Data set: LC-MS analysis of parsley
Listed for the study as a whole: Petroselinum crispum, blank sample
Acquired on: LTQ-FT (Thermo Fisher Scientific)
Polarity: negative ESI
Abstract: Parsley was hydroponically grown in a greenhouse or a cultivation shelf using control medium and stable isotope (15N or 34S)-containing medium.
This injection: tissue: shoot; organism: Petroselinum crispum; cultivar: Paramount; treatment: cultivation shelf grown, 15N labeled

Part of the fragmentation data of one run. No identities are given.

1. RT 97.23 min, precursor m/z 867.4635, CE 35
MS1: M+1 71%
849.871 : 3, 721.632 : 100, 703.610 : 17, 575.579 : 11, 557.519 : 11

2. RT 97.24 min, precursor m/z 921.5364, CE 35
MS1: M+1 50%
777.625 : 43, 776.621 : 100, 775.522 : 15, 758.578 : 11, 508.531 : 9, 507.498 : 6, 506.556 : 8, 505.348 : 7, 489.477 : 8, 488.452 : 5, 487.495 : 5, 432.481 : 4, 415.414 : 7, 414.378 : 5

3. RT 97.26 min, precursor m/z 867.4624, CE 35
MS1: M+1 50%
850.623 : 3, 849.714 : 2, 848.779 : 2, 721.539 : 100, 703.528 : 30, 597.242 : 2, 575.575 : 12, 557.646 : 8

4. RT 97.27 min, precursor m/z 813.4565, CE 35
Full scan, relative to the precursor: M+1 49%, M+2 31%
795.446 : 100, 792.929 : 44, 785.728 : 43, 777.418 : 94, 768.848 : 75, 749.616 : 46, 745.513 : 79, 723.513 : 86, 715.315 : 93, 565.271 : 52, 549.272 : 77, 483.219 : 51, 455.557 : 45, 447.344 : 65

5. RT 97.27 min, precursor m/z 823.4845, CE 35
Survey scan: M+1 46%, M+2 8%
808.529 : 40, 807.358 : 100, 789.571 : 16, 788.738 : 45, 787.830 : 20, 779.534 : 67, 709.462 : 33, 607.641 : 22, 572.869 : 13, 546.839 : 12, 495.326 : 15, 480.431 : 23, 311.360 : 15, 270.234 : 12

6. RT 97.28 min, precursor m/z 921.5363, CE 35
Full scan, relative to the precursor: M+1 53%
777.664 : 50, 776.615 : 100, 775.626 : 19, 759.516 : 4, 508.468 : 6, 507.485 : 10, 506.364 : 10, 505.440 : 6, 490.271 : 6, 489.479 : 6, 488.542 : 4, 487.379 : 4, 434.430 : 4, 433.458 : 12

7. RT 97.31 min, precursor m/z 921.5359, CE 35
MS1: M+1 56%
777.620 : 36, 776.673 : 100, 775.758 : 31, 759.075 : 3, 758.317 : 8, 508.406 : 6, 507.490 : 10, 506.381 : 10, 505.349 : 9, 488.395 : 6, 433.162 : 3, 432.258 : 4, 431.387 : 6, 415.463 : 5

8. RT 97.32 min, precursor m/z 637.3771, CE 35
619.913 : 21, 619.168 : 54, 609.425 : 8, 605.264 : 23, 601.484 : 26, 593.291 : 12, 591.150 : 100, 577.096 : 10, 563.467 : 25, 553.069 : 10, 549.778 : 8, 519.665 : 8, 429.219 : 9, 367.454 : 8

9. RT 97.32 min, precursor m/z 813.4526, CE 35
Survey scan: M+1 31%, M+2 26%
794.271 : 41, 777.586 : 76, 775.605 : 79, 769.815 : 42, 661.198 : 45, 639.476 : 55, 592.960 : 64, 567.015 : 42, 551.627 : 37, 497.305 : 63, 441.241 : 42, 419.704 : 60, 293.223 : 100, 279.250 : 96

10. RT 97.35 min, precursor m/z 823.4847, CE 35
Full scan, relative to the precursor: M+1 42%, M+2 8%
805.390 : 100, 804.747 : 53, 793.158 : 28, 788.576 : 20, 787.501 : 91, 786.607 : 69, 776.986 : 49, 734.856 : 31, 703.670 : 17, 671.588 : 15, 569.859 : 42, 485.324 : 22, 277.068 : 25, 253.208 : 53

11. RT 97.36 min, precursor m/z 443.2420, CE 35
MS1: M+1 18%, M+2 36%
424.828 : 28, 407.278 : 50, 399.321 : 38, 397.284 : 42, 388.330 : 77, 387.293 : 100, 385.710 : 16, 355.302 : 57, 353.124 : 67, 339.328 : 22, 335.263 : 16, 311.241 : 18, 293.242 : 28, 275.059 : 17

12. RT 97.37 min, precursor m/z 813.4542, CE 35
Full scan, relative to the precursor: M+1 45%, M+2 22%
792.992 : 37, 791.001 : 79, 777.698 : 30, 745.686 : 39, 741.618 : 28, 659.626 : 32, 639.244 : 100, 540.584 : 43, 482.348 : 29, 472.956 : 26, 374.311 : 45, 325.317 : 46, 316.158 : 31, 298.973 : 32

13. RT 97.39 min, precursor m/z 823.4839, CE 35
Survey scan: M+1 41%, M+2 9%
804.467 : 42, 792.191 : 37, 787.315 : 91, 786.451 : 93, 777.700 : 56, 776.979 : 100, 751.698 : 43, 691.633 : 46, 624.168 : 36, 584.243 : 45, 525.136 : 40, 493.377 : 48, 411.666 : 87, 365.317 : 43

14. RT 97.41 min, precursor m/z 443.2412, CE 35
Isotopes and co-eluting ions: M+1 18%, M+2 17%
427.432 : 18, 425.522 : 42, 424.828 : 49, 407.269 : 54, 399.273 : 41, 397.203 : 34, 387.423 : 100, 383.364 : 16, 353.317 : 37, 341.396 : 11, 292.987 : 15, 277.258 : 23, 159.043 : 10, 146.052 : 12

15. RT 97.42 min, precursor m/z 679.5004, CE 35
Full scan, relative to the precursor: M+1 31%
664.398 : 8, 660.997 : 12, 647.201 : 7, 643.106 : 5, 639.107 : 4, 635.270 : 100, 633.910 : 7, 632.972 : 13, 603.781 : 4, 563.457 : 6, 353.251 : 4, 271.210 : 42, 249.242 : 10, 210.967 : 6

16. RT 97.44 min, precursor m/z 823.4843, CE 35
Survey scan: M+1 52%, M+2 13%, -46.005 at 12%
809.347 : 21, 806.630 : 33, 805.953 : 21, 804.680 : 36, 791.059 : 21, 787.996 : 32, 786.550 : 68, 779.656 : 33, 777.778 : 29, 776.862 : 100, 768.268 : 39, 730.405 : 21, 639.685 : 39, 587.522 : 24

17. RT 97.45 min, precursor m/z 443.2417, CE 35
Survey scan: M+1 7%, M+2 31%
425.424 : 51, 424.779 : 55, 416.483 : 16, 407.281 : 100, 399.143 : 31, 397.342 : 18, 389.361 : 44, 387.337 : 81, 381.329 : 20, 353.419 : 49, 335.332 : 37, 297.202 : 24, 293.087 : 44, 275.260 : 15

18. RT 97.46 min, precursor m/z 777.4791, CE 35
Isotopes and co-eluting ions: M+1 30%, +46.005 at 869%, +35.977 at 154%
759.364 : 42, 758.527 : 30, 733.680 : 59, 731.565 : 35, 712.919 : 27, 703.591 : 100, 702.387 : 22, 685.715 : 48, 684.829 : 22, 509.104 : 14, 495.505 : 16, 459.393 : 14, 434.468 : 17, 249.043 : 24

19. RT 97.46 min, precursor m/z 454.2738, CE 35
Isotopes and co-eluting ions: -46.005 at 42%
435.763 : 5, 408.346 : 100

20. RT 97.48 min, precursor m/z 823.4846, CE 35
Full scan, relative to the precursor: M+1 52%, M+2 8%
805.786 : 57, 796.418 : 13, 790.891 : 23, 788.161 : 100, 786.421 : 14, 778.297 : 23, 772.721 : 32, 764.862 : 17, 740.452 : 16, 710.771 : 18, 622.705 : 15, 612.240 : 15, 588.666 : 13, 415.107 : 23

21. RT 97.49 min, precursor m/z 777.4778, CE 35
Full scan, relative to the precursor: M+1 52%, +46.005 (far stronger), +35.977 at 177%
762.127 : 25, 759.361 : 100, 753.923 : 53, 703.640 : 88, 702.860 : 47, 702.074 : 76, 685.633 : 99, 684.807 : 76, 675.642 : 33, 579.409 : 31, 572.095 : 30, 520.779 : 24, 484.932 : 34, 339.336 : 26

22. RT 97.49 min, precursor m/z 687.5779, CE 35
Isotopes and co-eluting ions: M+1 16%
669.381 : 11, 660.297 : 7, 646.625 : 7, 643.267 : 23, 641.823 : 100, 641.180 : 30, 617.628 : 9, 615.560 : 13, 603.249 : 7, 555.181 : 6, 539.597 : 17, 416.115 : 6, 311.198 : 10, 279.313 : 8

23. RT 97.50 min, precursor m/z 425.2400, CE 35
411.699 : 6, 407.396 : 100, 406.239 : 15, 396.846 : 10, 389.326 : 6, 381.175 : 12, 377.400 : 20, 371.093 : 19, 369.420 : 5, 365.135 : 9, 363.218 : 15, 353.375 : 26, 341.234 : 8, 197.229 : 7

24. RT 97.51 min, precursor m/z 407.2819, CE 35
389.362 : 100

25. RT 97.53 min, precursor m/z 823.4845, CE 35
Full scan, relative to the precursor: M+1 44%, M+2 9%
806.345 : 100, 788.664 : 71, 786.703 : 24, 782.124 : 21, 780.729 : 26, 778.127 : 61, 734.705 : 24, 702.057 : 18, 693.643 : 11, 587.561 : 18, 554.350 : 14, 512.405 : 21, 508.212 : 15, 494.741 : 37

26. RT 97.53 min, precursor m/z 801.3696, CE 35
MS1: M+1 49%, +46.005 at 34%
669.469 : 32, 651.415 : 5, 563.402 : 39, 545.320 : 12, 529.417 : 5, 506.476 : 25, 505.523 : 12, 488.391 : 12, 487.355 : 6, 443.230 : 9, 431.406 : 9, 414.416 : 8, 311.113 : 6, 269.032 : 100

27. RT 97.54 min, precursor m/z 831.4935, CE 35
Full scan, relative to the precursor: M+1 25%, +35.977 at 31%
813.644 : 9, 784.816 : 8, 770.581 : 8, 761.521 : 14, 759.390 : 15, 733.706 : 8, 721.272 : 8, 679.636 : 13, 637.407 : 8, 631.003 : 6, 575.466 : 51, 538.419 : 12, 537.370 : 100, 515.203 : 6

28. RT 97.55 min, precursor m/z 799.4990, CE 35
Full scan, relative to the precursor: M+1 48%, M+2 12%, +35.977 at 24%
784.804 : 7, 782.545 : 4, 781.319 : 16, 753.334 : 17, 734.611 : 4, 725.601 : 11, 717.438 : 7, 703.657 : 4, 525.505 : 4, 505.477 : 89, 487.461 : 100, 431.317 : 34, 413.403 : 62, 311.347 : 11

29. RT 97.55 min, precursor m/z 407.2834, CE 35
389.339 : 100

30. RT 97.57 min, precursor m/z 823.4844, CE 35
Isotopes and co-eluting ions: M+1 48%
806.786 : 100, 805.532 : 28, 788.787 : 31, 787.421 : 73, 778.454 : 72, 762.439 : 65, 761.396 : 49, 728.405 : 49, 713.180 : 44, 650.390 : 39, 627.495 : 26, 493.019 : 27, 476.331 : 27, 433.243 : 32

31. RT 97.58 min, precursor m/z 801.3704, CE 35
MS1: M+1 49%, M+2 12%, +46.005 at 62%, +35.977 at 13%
755.089 : 4, 669.489 : 49, 651.470 : 4, 563.356 : 29, 545.223 : 11, 506.428 : 8, 505.394 : 5, 488.357 : 8, 487.341 : 8, 443.194 : 7, 431.517 : 4, 413.345 : 6, 311.264 : 9, 269.032 : 100

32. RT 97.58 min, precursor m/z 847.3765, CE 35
701.641 : 23, 700.571 : 100, 699.664 : 29, 683.632 : 2, 682.522 : 6, 555.559 : 4, 554.532 : 13, 553.497 : 5, 535.786 : 3

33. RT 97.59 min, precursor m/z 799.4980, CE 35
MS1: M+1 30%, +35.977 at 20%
781.823 : 4, 753.294 : 3, 725.423 : 19, 709.276 : 3, 707.606 : 6, 697.443 : 6, 569.747 : 3, 505.455 : 100, 487.320 : 59, 468.131 : 9, 457.665 : 7, 431.344 : 19, 413.402 : 28, 381.226 : 3

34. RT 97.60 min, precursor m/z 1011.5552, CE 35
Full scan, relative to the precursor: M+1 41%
994.644 : 26, 968.512 : 79, 958.840 : 20, 809.626 : 100, 801.318 : 46, 694.532 : 61, 683.612 : 43, 669.523 : 99

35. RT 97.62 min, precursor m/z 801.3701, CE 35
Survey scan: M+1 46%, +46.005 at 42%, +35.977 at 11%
669.394 : 40, 651.481 : 5, 563.221 : 37, 545.280 : 16, 506.350 : 4, 505.372 : 5, 488.458 : 5, 487.496 : 6, 443.223 : 5, 431.326 : 6, 414.306 : 3, 311.086 : 4, 269.094 : 100, 267.966 : 5

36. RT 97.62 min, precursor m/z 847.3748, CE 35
701.542 : 23, 700.583 : 100, 699.767 : 40, 682.564 : 7, 555.591 : 3, 554.629 : 12, 553.586 : 12, 536.563 : 4

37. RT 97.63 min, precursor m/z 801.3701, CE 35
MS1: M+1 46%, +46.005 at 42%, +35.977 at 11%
670.466 : 31, 669.347 : 19, 651.378 : 4, 564.309 : 14, 563.222 : 30, 546.378 : 10, 545.271 : 18, 507.203 : 3, 488.486 : 3, 487.365 : 3, 444.238 : 5, 443.303 : 5, 270.172 : 30, 269.041 : 100

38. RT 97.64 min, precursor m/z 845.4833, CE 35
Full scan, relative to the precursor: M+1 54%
701.540 : 22, 700.549 : 100, 699.567 : 23, 682.588 : 7, 554.641 : 11, 553.583 : 4, 536.598 : 3

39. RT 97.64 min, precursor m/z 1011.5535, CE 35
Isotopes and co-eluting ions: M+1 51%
993.955 : 10, 993.194 : 100, 965.427 : 13, 949.686 : 13, 937.642 : 13, 935.953 : 41, 803.280 : 21, 792.639 : 10, 773.819 : 26, 731.841 : 11, 680.582 : 24, 679.667 : 15, 622.930 : 35, 467.436 : 13

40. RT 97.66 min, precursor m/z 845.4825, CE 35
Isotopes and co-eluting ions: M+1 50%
781.086 : 5, 699.639 : 100, 681.670 : 7, 553.522 : 19, 535.532 : 5

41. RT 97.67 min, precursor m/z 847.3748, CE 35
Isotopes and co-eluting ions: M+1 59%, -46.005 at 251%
701.551 : 23, 700.560 : 100, 699.671 : 33, 682.486 : 7, 555.566 : 3, 554.543 : 14, 553.561 : 6, 536.510 : 3, 535.489 : 2

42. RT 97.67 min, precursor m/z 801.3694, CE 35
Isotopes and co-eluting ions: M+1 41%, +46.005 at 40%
670.490 : 14, 669.476 : 38, 651.529 : 3, 564.342 : 7, 563.269 : 30, 546.248 : 3, 545.256 : 14, 443.206 : 7, 311.041 : 5, 270.148 : 15, 269.001 : 100

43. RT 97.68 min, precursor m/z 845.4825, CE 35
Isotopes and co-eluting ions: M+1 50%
701.535 : 26, 700.572 : 100, 699.571 : 22, 682.595 : 7, 555.656 : 3, 554.562 : 12, 553.516 : 7, 536.617 : 3

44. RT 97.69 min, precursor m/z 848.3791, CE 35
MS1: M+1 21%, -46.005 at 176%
830.753 : 2, 702.581 : 17, 701.514 : 100, 700.588 : 36, 699.745 : 8, 683.497 : 5, 555.593 : 7, 554.701 : 9, 553.638 : 3, 537.530 : 3, 536.680 : 3

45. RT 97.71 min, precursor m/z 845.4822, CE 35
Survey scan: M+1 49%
781.045 : 3, 699.529 : 100, 681.535 : 7, 553.660 : 18, 535.575 : 5

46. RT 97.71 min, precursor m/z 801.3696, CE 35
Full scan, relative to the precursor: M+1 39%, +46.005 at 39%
670.446 : 23, 669.457 : 41, 652.531 : 2, 651.544 : 3, 564.287 : 12, 563.293 : 28, 546.283 : 3, 545.320 : 10, 444.321 : 2, 443.210 : 3, 311.017 : 4, 270.051 : 25, 269.039 : 100

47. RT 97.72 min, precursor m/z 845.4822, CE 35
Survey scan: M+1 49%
701.577 : 22, 700.614 : 100, 699.646 : 27, 683.560 : 3, 682.582 : 6, 555.582 : 3, 554.537 : 12, 553.534 : 6, 536.566 : 3

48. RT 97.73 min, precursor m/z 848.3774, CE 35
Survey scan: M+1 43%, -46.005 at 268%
702.697 : 14, 701.588 : 100, 700.755 : 53, 699.803 : 15, 683.668 : 7, 555.601 : 13, 554.598 : 6, 553.421 : 4, 537.529 : 4, 536.354 : 3, 505.363 : 3

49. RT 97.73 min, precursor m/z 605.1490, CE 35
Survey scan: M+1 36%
596.474 : 2, 587.328 : 27, 563.271 : 80, 561.505 : 5, 559.393 : 6, 558.224 : 10, 545.257 : 52, 473.329 : 35, 455.125 : 3, 443.142 : 2, 310.987 : 12, 269.157 : 100

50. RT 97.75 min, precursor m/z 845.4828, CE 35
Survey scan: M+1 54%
781.078 : 3, 699.626 : 100, 681.566 : 8, 553.610 : 16, 535.513 : 4

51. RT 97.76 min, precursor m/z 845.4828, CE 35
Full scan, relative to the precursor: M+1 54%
700.556 : 37, 699.552 : 100, 682.720 : 3, 681.512 : 6, 554.581 : 5, 553.544 : 15, 535.622 : 4

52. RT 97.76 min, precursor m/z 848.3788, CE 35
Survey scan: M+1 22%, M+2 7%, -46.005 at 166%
829.739 : 4, 702.642 : 19, 701.537 : 100, 700.546 : 41, 699.591 : 9, 683.638 : 3, 682.661 : 3, 681.376 : 2, 556.770 : 3, 555.596 : 18, 554.568 : 9, 553.534 : 5, 537.554 : 3, 536.602 : 5

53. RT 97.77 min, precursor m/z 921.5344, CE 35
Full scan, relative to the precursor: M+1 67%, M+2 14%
903.795 : 4, 902.962 : 6, 776.436 : 3, 775.586 : 100, 757.618 : 2, 524.285 : 3, 507.522 : 10, 506.381 : 3, 505.404 : 8, 489.487 : 6, 487.301 : 5, 433.380 : 7, 431.410 : 4, 415.252 : 5

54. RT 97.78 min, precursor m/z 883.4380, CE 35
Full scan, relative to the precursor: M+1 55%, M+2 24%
865.537 : 5, 737.487 : 100, 719.528 : 22, 591.570 : 8, 573.619 : 3

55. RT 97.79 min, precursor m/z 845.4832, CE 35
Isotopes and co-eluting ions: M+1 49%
700.629 : 41, 699.579 : 100, 682.677 : 2, 681.539 : 7, 554.594 : 5, 553.522 : 16, 535.548 : 4

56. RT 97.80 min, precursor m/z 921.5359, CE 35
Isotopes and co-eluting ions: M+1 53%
903.056 : 2, 888.652 : 2, 775.638 : 100, 774.892 : 10, 757.601 : 11, 692.844 : 2, 507.426 : 11, 505.566 : 17, 489.322 : 8, 487.419 : 9, 433.438 : 9

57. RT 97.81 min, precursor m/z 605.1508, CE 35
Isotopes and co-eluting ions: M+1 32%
587.264 : 35, 563.172 : 55, 561.445 : 2, 559.478 : 4, 558.565 : 5, 545.200 : 40, 532.909 : 2, 473.269 : 46, 455.394 : 4, 443.266 : 4, 311.188 : 4, 293.034 : 2, 269.134 : 100, 268.320 : 5

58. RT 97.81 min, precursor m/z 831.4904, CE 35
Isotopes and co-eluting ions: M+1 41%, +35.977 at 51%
814.446 : 4, 797.607 : 4, 795.089 : 6, 794.020 : 4, 787.583 : 5, 761.656 : 6, 746.941 : 5, 733.628 : 15, 721.627 : 4, 693.851 : 5, 579.870 : 5, 575.345 : 40, 538.491 : 11, 537.425 : 100

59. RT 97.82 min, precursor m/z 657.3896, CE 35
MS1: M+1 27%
641.193 : 22, 640.358 : 14, 639.419 : 26, 629.200 : 14, 625.216 : 26, 613.243 : 43, 595.404 : 11, 585.178 : 9, 569.417 : 11, 527.548 : 10, 475.350 : 56, 423.085 : 8, 277.309 : 81, 199.083 : 100

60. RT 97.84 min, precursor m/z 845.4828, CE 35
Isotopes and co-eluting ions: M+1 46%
700.608 : 35, 699.579 : 100, 682.727 : 2, 681.621 : 7, 554.632 : 5, 553.577 : 16, 535.459 : 4

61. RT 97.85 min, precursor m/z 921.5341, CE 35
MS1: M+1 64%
903.683 : 2, 877.453 : 2, 775.529 : 100, 757.644 : 6, 719.665 : 2, 669.215 : 2, 507.427 : 8, 505.602 : 10, 489.311 : 4, 487.550 : 4, 433.406 : 3, 431.404 : 4, 415.403 : 5, 413.301 : 3

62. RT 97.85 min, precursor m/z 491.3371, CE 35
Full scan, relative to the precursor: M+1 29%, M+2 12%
473.432 : 100, 456.206 : 2, 455.217 : 2, 313.370 : 27

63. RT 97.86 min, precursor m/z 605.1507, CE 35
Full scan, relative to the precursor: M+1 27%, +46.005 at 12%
587.320 : 31, 586.331 : 8, 575.677 : 3, 563.240 : 84, 561.476 : 7, 559.354 : 4, 558.394 : 13, 545.277 : 51, 514.338 : 2, 473.190 : 41, 443.309 : 6, 269.127 : 100

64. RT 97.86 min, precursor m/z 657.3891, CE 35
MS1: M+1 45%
641.662 : 19, 640.312 : 20, 639.305 : 97, 625.300 : 20, 621.326 : 15, 613.466 : 46, 570.507 : 16, 495.457 : 15, 475.444 : 90, 418.456 : 16, 391.323 : 32, 379.118 : 17, 331.278 : 16, 199.149 : 100

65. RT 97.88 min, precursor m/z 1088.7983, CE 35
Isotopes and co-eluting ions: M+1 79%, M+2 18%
1071.391 : 36, 1058.416 : 36, 1055.126 : 11, 1043.573 : 100, 1042.742 : 55, 957.359 : 11, 819.311 : 17, 776.119 : 11, 759.551 : 40, 758.505 : 27, 712.953 : 17, 712.320 : 27, 570.581 : 18, 561.700 : 16

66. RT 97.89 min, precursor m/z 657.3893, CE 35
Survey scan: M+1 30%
641.292 : 17, 640.555 : 21, 639.479 : 99, 625.454 : 25, 613.126 : 41, 611.552 : 38, 589.335 : 17, 581.549 : 23, 539.423 : 14, 475.345 : 100, 421.096 : 17, 385.890 : 14, 379.418 : 20, 199.198 : 93

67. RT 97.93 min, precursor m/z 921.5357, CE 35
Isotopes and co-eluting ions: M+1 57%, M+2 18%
878.649 : 5, 776.586 : 100, 775.611 : 95, 758.447 : 10, 757.565 : 7, 507.407 : 14, 505.341 : 16, 488.288 : 5, 487.352 : 10, 434.364 : 5, 433.442 : 5, 432.711 : 7, 431.339 : 7, 415.457 : 4

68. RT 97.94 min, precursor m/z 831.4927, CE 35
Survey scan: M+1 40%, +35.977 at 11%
814.309 : 5, 812.688 : 13, 787.753 : 5, 773.773 : 7, 761.703 : 22, 753.640 : 17, 734.642 : 7, 733.629 : 27, 721.576 : 15, 575.497 : 58, 538.375 : 5, 537.450 : 100, 461.444 : 6, 341.155 : 7

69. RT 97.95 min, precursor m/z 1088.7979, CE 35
1071.849 : 46, 1045.445 : 44, 1043.778 : 100, 1042.828 : 49, 977.455 : 26, 957.330 : 34, 939.904 : 19, 874.000 : 10, 836.841 : 22, 834.698 : 24, 790.957 : 14, 789.755 : 15, 758.457 : 13, 741.156 : 14

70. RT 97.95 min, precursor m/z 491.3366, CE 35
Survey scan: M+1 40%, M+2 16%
473.407 : 100, 313.347 : 24

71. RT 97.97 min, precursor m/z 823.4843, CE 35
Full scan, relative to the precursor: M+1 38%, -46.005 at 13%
807.015 : 27, 805.365 : 100, 787.707 : 27, 786.479 : 67, 780.685 : 13, 777.262 : 63, 772.900 : 20, 771.648 : 12, 759.258 : 15, 731.461 : 19, 718.975 : 12, 637.669 : 15, 540.922 : 12, 531.094 : 19

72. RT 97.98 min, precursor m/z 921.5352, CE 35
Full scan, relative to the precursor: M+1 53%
776.721 : 72, 775.599 : 100, 757.647 : 6, 508.413 : 6, 507.401 : 10, 506.697 : 4, 505.442 : 15, 490.514 : 5, 489.320 : 7, 487.324 : 5, 433.465 : 8, 431.386 : 5, 414.472 : 5, 413.354 : 4

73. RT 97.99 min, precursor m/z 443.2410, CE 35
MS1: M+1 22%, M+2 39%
441.356 : 17, 425.520 : 100, 424.801 : 87, 407.361 : 89, 397.067 : 35, 387.450 : 96, 379.422 : 22, 375.696 : 19, 357.338 : 21, 353.142 : 21, 350.039 : 17, 337.017 : 27, 293.101 : 29, 170.945 : 15

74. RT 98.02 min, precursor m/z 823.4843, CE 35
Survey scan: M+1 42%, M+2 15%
805.797 : 25, 805.000 : 36, 804.075 : 23, 787.587 : 49, 786.672 : 100, 777.002 : 17, 771.493 : 22, 755.945 : 18, 739.271 : 13, 621.591 : 20, 620.248 : 15, 548.314 : 17, 493.234 : 14, 450.871 : 16

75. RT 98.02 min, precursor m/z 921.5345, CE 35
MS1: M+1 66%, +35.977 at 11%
776.613 : 100, 775.555 : 76, 758.598 : 4, 757.643 : 7, 508.359 : 5, 507.457 : 6, 506.557 : 9, 505.354 : 6, 489.560 : 8, 488.469 : 4, 487.493 : 5, 434.498 : 4, 433.499 : 8, 431.480 : 4

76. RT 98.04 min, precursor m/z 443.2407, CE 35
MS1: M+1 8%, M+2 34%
424.816 : 45, 414.363 : 19, 407.043 : 48, 399.109 : 32, 397.076 : 20, 389.425 : 11, 387.467 : 100, 380.930 : 13, 369.278 : 15, 355.434 : 17, 353.374 : 41, 339.324 : 28, 335.327 : 23, 293.131 : 13

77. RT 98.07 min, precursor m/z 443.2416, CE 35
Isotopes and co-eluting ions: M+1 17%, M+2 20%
425.211 : 100, 415.136 : 11, 412.364 : 16, 407.070 : 68, 399.055 : 25, 397.313 : 17, 389.423 : 47, 304.948 : 8, 292.986 : 50, 277.316 : 14, 253.185 : 9, 243.056 : 10, 182.953 : 9, 179.169 : 9

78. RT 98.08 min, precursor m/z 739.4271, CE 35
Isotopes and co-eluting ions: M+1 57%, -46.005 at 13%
726.574 : 9, 721.391 : 38, 703.594 : 19, 695.263 : 22, 694.196 : 10, 693.438 : 100, 611.025 : 6, 489.249 : 5, 484.908 : 4, 453.323 : 3, 433.119 : 24, 415.241 : 7, 399.441 : 7, 231.072 : 4

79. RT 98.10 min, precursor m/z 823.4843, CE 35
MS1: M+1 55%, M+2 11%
812.967 : 11, 807.503 : 15, 806.557 : 40, 805.649 : 19, 788.691 : 100, 787.583 : 18, 780.279 : 30, 772.702 : 20, 762.555 : 16, 755.773 : 12, 633.393 : 12, 494.777 : 17, 468.361 : 18, 269.293 : 11

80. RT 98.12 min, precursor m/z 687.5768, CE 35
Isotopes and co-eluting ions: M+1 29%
672.503 : 4, 670.409 : 16, 669.254 : 15, 643.251 : 23, 642.417 : 16, 641.680 : 100, 633.542 : 4, 603.458 : 11, 602.363 : 4, 547.471 : 7, 511.562 : 8, 440.325 : 7, 375.012 : 4, 373.147 : 7

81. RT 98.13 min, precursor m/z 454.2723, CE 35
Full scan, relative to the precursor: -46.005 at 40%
435.941 : 4, 435.232 : 2, 408.313 : 100

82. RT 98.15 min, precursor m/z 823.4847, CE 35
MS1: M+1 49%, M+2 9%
809.002 : 35, 807.426 : 24, 806.723 : 47, 805.996 : 34, 788.688 : 100, 787.812 : 53, 787.151 : 57, 778.568 : 54, 759.682 : 20, 756.381 : 16, 596.331 : 16, 588.908 : 25, 494.516 : 28, 479.423 : 30

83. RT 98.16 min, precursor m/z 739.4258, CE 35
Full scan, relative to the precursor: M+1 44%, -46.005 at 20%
725.191 : 5, 723.426 : 2, 722.417 : 3, 721.560 : 11, 695.212 : 8, 693.276 : 100, 669.564 : 3, 583.869 : 4, 563.258 : 3, 446.419 : 2, 417.798 : 5, 415.448 : 2, 401.475 : 8, 387.280 : 7

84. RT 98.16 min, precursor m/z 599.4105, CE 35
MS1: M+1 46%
583.927 : 8, 581.531 : 100, 580.901 : 9, 563.431 : 42, 557.674 : 10, 541.468 : 18, 531.562 : 8, 523.432 : 12, 507.427 : 10, 375.393 : 7, 373.330 : 8, 353.370 : 9, 303.142 : 8, 194.972 : 7

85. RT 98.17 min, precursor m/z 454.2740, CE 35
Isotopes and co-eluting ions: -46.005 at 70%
435.866 : 6, 408.421 : 100, 407.324 : 7

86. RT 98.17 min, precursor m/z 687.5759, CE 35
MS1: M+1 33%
671.464 : 3, 670.750 : 6, 669.433 : 9, 655.415 : 4, 649.420 : 5, 643.234 : 16, 641.762 : 100, 611.202 : 4, 596.395 : 3, 568.235 : 2, 541.336 : 6, 482.522 : 3, 369.366 : 4, 279.268 : 6

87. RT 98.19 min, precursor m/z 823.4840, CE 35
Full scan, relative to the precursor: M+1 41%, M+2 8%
809.409 : 29, 807.710 : 38, 806.763 : 70, 805.787 : 31, 788.805 : 72, 787.704 : 35, 778.461 : 94, 737.043 : 33, 713.605 : 52, 708.668 : 22, 677.326 : 32, 589.614 : 19, 494.423 : 100, 364.211 : 32

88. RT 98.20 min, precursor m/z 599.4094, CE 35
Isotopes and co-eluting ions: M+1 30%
584.349 : 4, 582.476 : 5, 581.496 : 100, 563.516 : 37, 562.880 : 8, 555.334 : 6, 541.368 : 12, 539.453 : 4, 537.564 : 4, 527.297 : 5, 525.268 : 8, 523.167 : 6, 391.361 : 8, 375.350 : 10

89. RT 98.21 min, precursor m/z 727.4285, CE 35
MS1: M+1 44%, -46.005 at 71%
712.995 : 22, 709.006 : 100, 695.888 : 12, 691.561 : 25, 683.079 : 14, 680.759 : 23, 677.811 : 38, 667.657 : 36, 580.605 : 45, 465.238 : 10, 411.686 : 19, 403.324 : 16, 306.329 : 10, 279.239 : 18

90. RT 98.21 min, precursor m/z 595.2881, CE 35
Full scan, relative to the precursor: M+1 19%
578.072 : 39, 576.989 : 34, 557.282 : 10, 550.979 : 24, 541.216 : 29, 531.152 : 27, 431.378 : 13, 340.960 : 11, 315.118 : 100, 299.232 : 10, 279.207 : 10, 247.731 : 17, 241.107 : 42, 222.966 : 12

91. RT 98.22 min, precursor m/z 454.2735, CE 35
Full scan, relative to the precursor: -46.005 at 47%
436.142 : 4, 435.267 : 4, 408.464 : 100
